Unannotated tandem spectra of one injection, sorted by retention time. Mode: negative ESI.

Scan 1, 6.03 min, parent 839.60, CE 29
559.40 (1.00)
560.39 (0.31)
561.38 (0.11)
577.31 (0.02)
837.58 (0.08)

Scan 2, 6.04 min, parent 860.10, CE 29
559.24 (0.90)
560.39 (0.25)
697.47 (0.28)
698.64 (0.16)
699.36 (0.29)
725.58 (0.89)
727.75 (0.23)
728.74 (0.17)
769.69 (0.35)
770.85 (0.20)
784.65 (1.00)
796.65 (0.14)
798.58 (0.15)
841.46 (0.15)

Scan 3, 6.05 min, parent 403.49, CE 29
148.79 (0.12)
313.19 (0.74)
314.35 (0.15)
331.32 (0.18)
332.38 (0.05)
385.30 (0.02)
387.34 (1.00)
388.29 (0.31)

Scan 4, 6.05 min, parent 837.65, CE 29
553.47 (0.03)
559.22 (1.00)
560.36 (0.25)
577.46 (0.02)

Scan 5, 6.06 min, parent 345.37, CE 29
313.26 (1.00)
314.26 (0.24)
331.29 (0.33)
332.30 (0.09)

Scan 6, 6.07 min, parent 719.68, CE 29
253.16 (0.02)
255.23 (0.06)
483.36 (1.00)
484.36 (0.14)
627.58 (0.11)
628.60 (0.23)
629.69 (0.08)
702.70 (0.02)

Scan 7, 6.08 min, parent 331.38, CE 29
313.28 (1.00)
314.22 (0.23)
331.30 (0.29)

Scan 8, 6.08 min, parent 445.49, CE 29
190.98 (0.12)
295.33 (0.05)
313.26 (1.00)
314.30 (0.20)
331.30 (0.21)
332.34 (0.05)
415.40 (0.38)
416.50 (0.13)
427.43 (0.13)
428.45 (0.05)

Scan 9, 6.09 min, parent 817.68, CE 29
537.42 (1.00)
538.39 (0.20)
561.36 (0.64)
562.45 (0.14)
579.43 (0.03)
784.74 (0.05)

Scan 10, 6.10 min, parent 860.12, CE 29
578.47 (0.07)
697.71 (0.11)
699.36 (0.33)
711.44 (0.05)
725.65 (0.48)
726.57 (0.11)
727.83 (0.30)
728.70 (0.21)
769.67 (0.28)
770.80 (0.15)
784.59 (1.00)
798.82 (0.10)
823.89 (0.05)
824.78 (0.07)

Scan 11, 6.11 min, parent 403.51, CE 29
148.76 (0.12)
313.23 (0.76)
314.29 (0.16)
331.24 (0.18)
332.33 (0.04)
385.30 (0.03)
387.32 (1.00)
388.35 (0.31)

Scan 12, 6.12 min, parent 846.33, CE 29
684.58 (0.02)
699.55 (0.42)
709.59 (0.03)
713.79 (0.06)
714.89 (0.02)
725.64 (1.00)
726.52 (0.20)
768.71 (0.04)
769.64 (0.20)
770.57 (0.05)
784.56 (0.90)
801.63 (0.02)
827.99 (0.02)
829.39 (0.03)

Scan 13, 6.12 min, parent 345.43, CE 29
313.37 (1.00)
314.33 (0.19)
331.28 (0.32)
332.26 (0.08)

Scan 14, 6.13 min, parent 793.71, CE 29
224.92 (0.04)
537.37 (1.00)
538.43 (0.26)
539.53 (0.03)
555.39 (0.04)
699.74 (0.03)
700.77 (0.04)
701.75 (0.18)
702.80 (0.06)

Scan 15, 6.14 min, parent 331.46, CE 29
313.32 (1.00)
314.32 (0.23)
331.26 (0.28)

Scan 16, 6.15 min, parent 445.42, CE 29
162.13 (0.06)
177.12 (0.14)
190.89 (0.12)
192.04 (0.02)
295.23 (0.05)
313.32 (1.00)
314.29 (0.22)
331.22 (0.20)
332.26 (0.05)
415.30 (0.40)
416.37 (0.14)
427.31 (0.14)
428.47 (0.06)

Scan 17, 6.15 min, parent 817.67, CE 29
537.34 (1.00)
538.38 (0.20)
555.45 (0.02)
561.36 (0.80)
562.36 (0.20)
579.43 (0.03)
784.58 (0.11)
785.61 (0.06)

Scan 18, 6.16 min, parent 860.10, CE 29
697.67 (0.08)
699.33 (0.27)
725.54 (0.89)
726.49 (0.13)
727.67 (0.25)
728.74 (0.16)
737.48 (0.03)
769.75 (0.32)
770.79 (0.17)
784.51 (1.00)
796.79 (0.03)
798.54 (0.07)
828.73 (0.05)
842.65 (0.05)

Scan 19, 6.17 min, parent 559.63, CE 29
427.36 (1.00)
428.38 (0.29)

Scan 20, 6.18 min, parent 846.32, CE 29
684.58 (0.02)
699.52 (0.47)
713.77 (0.05)
714.75 (0.03)
725.60 (1.00)
726.65 (0.25)
755.63 (0.03)
768.72 (0.04)
769.60 (0.13)
770.70 (0.05)
771.63 (0.04)
784.51 (0.96)
828.26 (0.02)

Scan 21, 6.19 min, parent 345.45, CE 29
313.37 (1.00)
314.34 (0.20)
331.28 (0.31)
332.30 (0.09)

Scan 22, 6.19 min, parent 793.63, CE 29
224.92 (0.05)
537.30 (1.00)
538.32 (0.23)
555.44 (0.03)
699.67 (0.02)
700.80 (0.06)
701.63 (0.16)
702.61 (0.05)

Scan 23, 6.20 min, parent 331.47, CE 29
313.24 (1.00)
314.26 (0.24)
331.33 (0.28)

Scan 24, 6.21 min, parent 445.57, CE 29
176.92 (0.05)
191.02 (0.12)
295.23 (0.06)
313.27 (1.00)
314.28 (0.21)
331.31 (0.21)
332.38 (0.05)
415.43 (0.41)
416.40 (0.13)
427.45 (0.14)
428.50 (0.06)

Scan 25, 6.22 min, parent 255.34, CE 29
211.06 (0.01)
223.02 (0.01)
237.13 (0.08)
238.06 (0.03)
255.18 (1.00)

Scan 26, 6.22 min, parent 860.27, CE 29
699.31 (0.32)
725.56 (0.82)
726.49 (0.14)
727.76 (0.10)
728.79 (0.03)
769.68 (0.11)
770.78 (0.07)
784.57 (1.00)
798.47 (0.06)

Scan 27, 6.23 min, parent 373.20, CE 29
255.16 (0.02)
328.74 (0.06)
331.35 (0.04)
341.27 (1.00)
342.29 (0.30)
354.22 (0.03)
355.29 (0.08)
356.25 (0.03)
359.33 (0.37)
360.38 (0.09)
373.50 (0.04)

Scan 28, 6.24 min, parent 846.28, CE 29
561.39 (0.03)
699.53 (0.38)
725.63 (0.95)
726.58 (0.24)
769.61 (0.13)
770.57 (0.02)
784.48 (1.00)

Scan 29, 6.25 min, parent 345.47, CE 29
313.29 (1.00)
314.34 (0.22)
331.27 (0.31)
332.30 (0.09)

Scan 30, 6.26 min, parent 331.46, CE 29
313.27 (1.00)
314.31 (0.24)
331.26 (0.31)

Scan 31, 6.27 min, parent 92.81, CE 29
73.05 (0.01)
73.92 (0.01)
92.75 (1.00)

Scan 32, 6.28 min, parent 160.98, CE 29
58.78 (0.14)
72.77 (0.25)
82.80 (0.15)
84.88 (0.19)
88.80 (0.37)
96.71 (0.39)
100.76 (0.28)
112.97 (0.35)
114.93 (0.17)
116.70 (0.38)
130.87 (1.00)
132.78 (0.52)
143.04 (0.21)
160.98 (0.17)

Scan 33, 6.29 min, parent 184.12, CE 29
88.65 (0.46)
89.83 (0.13)
90.76 (0.17)
91.82 (0.16)
120.92 (0.26)
122.24 (0.13)
138.93 (0.19)
139.92 (0.14)
140.91 (0.24)
144.91 (0.15)
146.03 (0.33)
147.08 (0.24)
164.93 (0.54)
165.94 (1.00)

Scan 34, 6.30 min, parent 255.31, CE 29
181.10 (0.05)
181.93 (0.03)
210.08 (0.03)
210.99 (0.15)
212.12 (0.06)
222.05 (0.03)
227.04 (0.03)
234.51 (0.02)
236.14 (0.04)
237.08 (0.37)
238.14 (0.03)
249.52 (0.03)
252.41 (0.04)
255.15 (1.00)

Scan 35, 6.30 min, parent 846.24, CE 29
699.51 (0.36)
725.52 (1.00)
726.56 (0.18)
769.51 (0.13)
784.56 (0.94)

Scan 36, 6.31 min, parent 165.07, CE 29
73.86 (0.25)
74.89 (0.21)
86.82 (0.28)
92.83 (0.73)
100.11 (0.21)
100.96 (0.40)
120.90 (1.00)
132.85 (0.80)
133.85 (0.34)
136.01 (0.34)
136.96 (0.82)
146.99 (0.22)
149.01 (0.39)
164.92 (0.41)

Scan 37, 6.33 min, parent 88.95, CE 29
70.72 (0.01)
88.86 (1.00)

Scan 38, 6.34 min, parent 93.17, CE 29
59.92 (0.01)
61.89 (0.01)
74.00 (0.01)
92.79 (1.00)

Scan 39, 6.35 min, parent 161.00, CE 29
58.74 (0.17)
72.70 (0.30)
84.78 (0.23)
88.80 (0.36)
96.88 (0.40)
100.81 (0.34)
112.75 (0.31)
114.85 (0.23)
116.92 (0.50)
130.32 (0.18)
130.94 (1.00)
132.71 (0.65)
142.80 (0.21)
160.90 (0.25)

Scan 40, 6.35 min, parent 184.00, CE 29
88.87 (0.34)
91.86 (0.16)
114.71 (0.18)
115.94 (0.14)
120.85 (0.19)
132.83 (0.18)
138.99 (0.17)
140.02 (0.17)
140.91 (0.16)
146.03 (0.34)
146.92 (0.13)
154.98 (0.17)
164.92 (0.68)
165.98 (1.00)

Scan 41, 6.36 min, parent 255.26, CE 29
166.34 (0.07)
171.10 (0.08)
194.99 (0.06)
210.86 (0.12)
222.88 (0.06)
224.96 (0.06)
225.91 (0.08)
229.10 (0.05)
235.09 (0.05)
236.12 (0.09)
237.10 (0.42)
238.13 (0.17)
241.10 (0.05)
255.24 (1.00)

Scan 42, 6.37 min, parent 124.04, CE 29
59.83 (0.04)
61.78 (0.86)
75.88 (0.03)
78.55 (0.07)
79.59 (0.80)
90.81 (0.14)
91.73 (0.25)
92.94 (0.19)
96.96 (0.12)
103.81 (0.25)
104.89 (0.87)
105.95 (0.16)
108.90 (0.05)
123.69 (1.00)

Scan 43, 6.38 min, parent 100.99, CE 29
72.71 (0.01)
81.95 (0.01)
100.76 (1.00)

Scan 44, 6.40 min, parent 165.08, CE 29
73.82 (0.26)
74.82 (0.23)
86.81 (0.26)
92.91 (0.44)
99.92 (0.24)
100.93 (0.39)
101.93 (0.40)
120.76 (0.59)
132.88 (0.83)
133.91 (0.37)
135.95 (0.39)
136.94 (1.00)
148.90 (0.57)
165.09 (0.36)

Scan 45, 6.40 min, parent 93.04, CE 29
58.99 (0.01)
73.88 (0.01)
92.79 (1.00)

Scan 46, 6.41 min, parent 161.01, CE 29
58.74 (0.12)
72.62 (0.35)
84.74 (0.16)
88.83 (0.36)
96.78 (0.27)
100.85 (0.35)
112.90 (0.15)
114.93 (0.13)
116.70 (0.56)
130.91 (1.00)
132.32 (0.11)
132.92 (0.63)
142.82 (0.19)
160.96 (0.19)

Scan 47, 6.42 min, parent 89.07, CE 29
70.83 (0.01)
88.82 (1.00)

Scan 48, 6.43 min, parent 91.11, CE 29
75.89 (0.12)
88.76 (1.00)

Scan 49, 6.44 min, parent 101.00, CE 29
72.85 (0.01)
74.89 (0.01)
100.76 (1.00)

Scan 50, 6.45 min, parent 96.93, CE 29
52.74 (0.03)
96.85 (1.00)

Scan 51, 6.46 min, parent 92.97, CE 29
61.92 (0.01)
64.97 (0.01)
71.91 (0.01)
73.88 (0.01)
92.73 (1.00)

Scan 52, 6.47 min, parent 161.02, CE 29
58.76 (0.13)
72.86 (0.27)
84.96 (0.14)
88.69 (0.29)
96.81 (0.29)
100.76 (0.54)
112.79 (0.17)
114.85 (0.16)
116.86 (0.54)
130.92 (1.00)
132.14 (0.10)
132.92 (0.52)
142.76 (0.30)
160.92 (0.19)

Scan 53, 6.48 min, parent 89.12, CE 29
70.88 (0.01)
75.91 (0.01)
88.76 (1.00)

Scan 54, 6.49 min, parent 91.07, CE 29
72.94 (0.01)
77.93 (0.01)
90.74 (1.00)

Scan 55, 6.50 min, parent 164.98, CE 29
73.71 (0.27)
74.84 (0.21)
92.75 (0.19)
100.94 (0.31)
101.89 (0.55)
102.92 (0.23)
120.80 (0.56)
132.87 (0.63)
133.87 (0.27)
135.87 (0.26)
136.94 (1.00)
146.90 (0.22)
148.97 (0.60)
164.96 (0.28)

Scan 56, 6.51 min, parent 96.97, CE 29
52.66 (0.04)
96.70 (1.00)

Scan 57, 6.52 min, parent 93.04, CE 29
62.04 (0.01)
65.06 (0.01)
89.88 (0.01)
92.82 (1.00)

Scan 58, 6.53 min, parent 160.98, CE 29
58.76 (0.24)
72.84 (0.39)
82.78 (0.12)
84.79 (0.15)
88.68 (0.36)
96.88 (0.31)
100.73 (0.69)
112.89 (0.21)
114.88 (0.17)
116.62 (0.71)
130.81 (1.00)
132.93 (0.69)
142.93 (0.19)
161.04 (0.22)

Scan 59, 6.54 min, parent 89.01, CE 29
87.81 (0.10)
88.89 (1.00)

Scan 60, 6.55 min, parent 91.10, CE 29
71.90 (0.01)
90.74 (1.00)

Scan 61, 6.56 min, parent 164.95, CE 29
73.79 (0.28)
74.70 (0.24)
86.83 (0.18)
92.83 (0.27)
100.83 (0.26)
101.87 (0.62)
102.78 (0.17)
120.76 (0.54)
132.77 (0.56)
135.75 (0.34)
136.90 (1.00)
146.97 (0.25)
148.88 (0.61)
164.97 (0.34)

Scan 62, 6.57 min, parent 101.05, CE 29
72.80 (0.02)
81.91 (0.01)
82.87 (0.01)
100.78 (1.00)

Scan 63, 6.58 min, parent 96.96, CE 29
52.72 (0.03)
96.62 (1.00)

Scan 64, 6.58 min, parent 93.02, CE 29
61.90 (0.01)
73.88 (0.01)
91.11 (0.01)
92.80 (1.00)

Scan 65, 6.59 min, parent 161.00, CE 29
58.73 (0.28)
72.85 (0.32)
84.64 (0.20)
88.75 (0.41)
96.82 (0.31)
98.74 (0.12)
100.86 (0.81)
112.91 (0.22)
114.99 (0.18)
116.76 (0.69)
130.86 (1.00)
132.89 (0.75)
142.82 (0.26)
160.88 (0.31)

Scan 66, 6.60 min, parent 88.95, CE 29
60.91 (0.01)
88.74 (1.00)

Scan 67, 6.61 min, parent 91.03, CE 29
59.02 (0.01)
60.96 (0.01)
70.88 (0.01)
90.68 (1.00)

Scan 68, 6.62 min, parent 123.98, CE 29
59.81 (0.05)
61.71 (1.00)
79.63 (0.61)
80.94 (0.03)
91.89 (0.11)
92.83 (0.06)
103.90 (0.13)
104.87 (0.36)
105.79 (0.12)
123.89 (0.97)

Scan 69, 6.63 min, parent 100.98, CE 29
72.81 (0.01)
73.88 (0.01)
81.89 (0.01)
100.80 (1.00)

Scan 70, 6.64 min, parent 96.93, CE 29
52.77 (0.04)
96.72 (1.00)

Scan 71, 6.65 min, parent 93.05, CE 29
72.96 (0.01)
73.93 (0.01)
92.68 (1.00)

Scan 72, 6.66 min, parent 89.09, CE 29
58.91 (0.01)
70.89 (0.01)
88.76 (1.00)

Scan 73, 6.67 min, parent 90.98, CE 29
71.04 (0.01)
90.84 (1.00)

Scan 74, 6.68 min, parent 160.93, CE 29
58.63 (0.11)
72.72 (0.31)
84.75 (0.14)
88.83 (0.32)
96.83 (0.33)
100.81 (0.62)
112.87 (0.19)
114.93 (0.22)
116.84 (0.77)
130.90 (1.00)
132.20 (0.10)
132.96 (0.57)
142.91 (0.29)
160.87 (0.25)

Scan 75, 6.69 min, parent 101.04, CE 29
99.90 (0.07)
100.79 (1.00)

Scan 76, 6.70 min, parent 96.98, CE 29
52.72 (0.04)
96.66 (1.00)

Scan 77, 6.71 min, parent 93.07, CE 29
72.93 (0.01)
92.76 (1.00)

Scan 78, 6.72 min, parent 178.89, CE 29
86.84 (0.07)
88.80 (0.18)
112.85 (0.08)
118.72 (0.27)
134.14 (0.16)
134.78 (1.00)
142.96 (0.53)
148.88 (0.16)
150.07 (0.05)
151.12 (0.06)
158.95 (0.10)
160.41 (0.22)
161.01 (0.82)
178.99 (0.08)

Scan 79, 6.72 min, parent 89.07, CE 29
87.95 (0.09)
88.84 (1.00)

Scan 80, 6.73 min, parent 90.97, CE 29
70.91 (0.01)
90.70 (1.00)

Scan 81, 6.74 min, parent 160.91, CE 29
58.80 (0.13)
72.65 (0.32)
82.62 (0.09)
84.74 (0.15)
88.85 (0.35)
96.80 (0.32)
100.93 (0.55)
114.76 (0.14)
116.70 (0.94)
128.92 (0.10)
130.87 (1.00)
132.67 (0.67)
142.93 (0.17)
160.95 (0.34)

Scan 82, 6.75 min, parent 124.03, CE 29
59.70 (0.03)
60.73 (0.02)
61.73 (1.00)
77.96 (0.09)
79.54 (0.80)
91.89 (0.07)
92.94 (0.03)
96.95 (0.05)
103.86 (0.13)
104.80 (0.40)
106.10 (0.03)
123.74 (0.99)

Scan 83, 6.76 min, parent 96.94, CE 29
52.68 (0.03)
96.59 (1.00)

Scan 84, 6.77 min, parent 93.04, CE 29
92.76 (1.00)

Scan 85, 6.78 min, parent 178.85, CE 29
88.77 (0.16)
100.87 (0.04)
112.88 (0.04)
116.89 (0.05)
118.85 (0.21)
130.82 (0.08)
133.35 (0.11)
134.77 (1.00)
143.02 (0.27)
148.84 (0.05)
149.76 (0.05)
158.89 (0.04)
160.09 (0.04)
160.88 (0.71)

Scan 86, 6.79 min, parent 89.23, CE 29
74.87 (1.00)
75.99 (0.10)

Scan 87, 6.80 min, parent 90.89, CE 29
88.90 (0.01)
90.68 (1.00)

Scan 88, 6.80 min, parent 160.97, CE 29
58.70 (0.16)
72.81 (0.33)
84.86 (0.21)
88.86 (0.39)
96.78 (0.29)
98.89 (0.09)
100.96 (0.59)
112.80 (0.14)
114.91 (0.15)
116.82 (0.93)
130.84 (1.00)
132.75 (0.65)
142.60 (0.21)
160.98 (0.30)

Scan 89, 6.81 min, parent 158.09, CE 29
96.86 (0.01)
110.90 (0.01)
111.77 (0.03)
112.98 (0.03)
113.90 (0.01)
116.05 (0.01)
138.96 (0.02)
140.02 (0.01)
140.88 (0.01)
158.04 (1.00)

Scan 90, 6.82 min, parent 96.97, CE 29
52.75 (0.03)
96.70 (1.00)

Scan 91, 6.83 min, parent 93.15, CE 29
60.89 (0.01)
72.93 (0.01)
92.79 (1.00)

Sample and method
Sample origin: Nicotiana tabacum
Strain: White Burley
Material: leaf
Method: LC-MS negative ion mode, Thermo LTQ
Title: M-CMV infected Nicotiana tabacum
Repository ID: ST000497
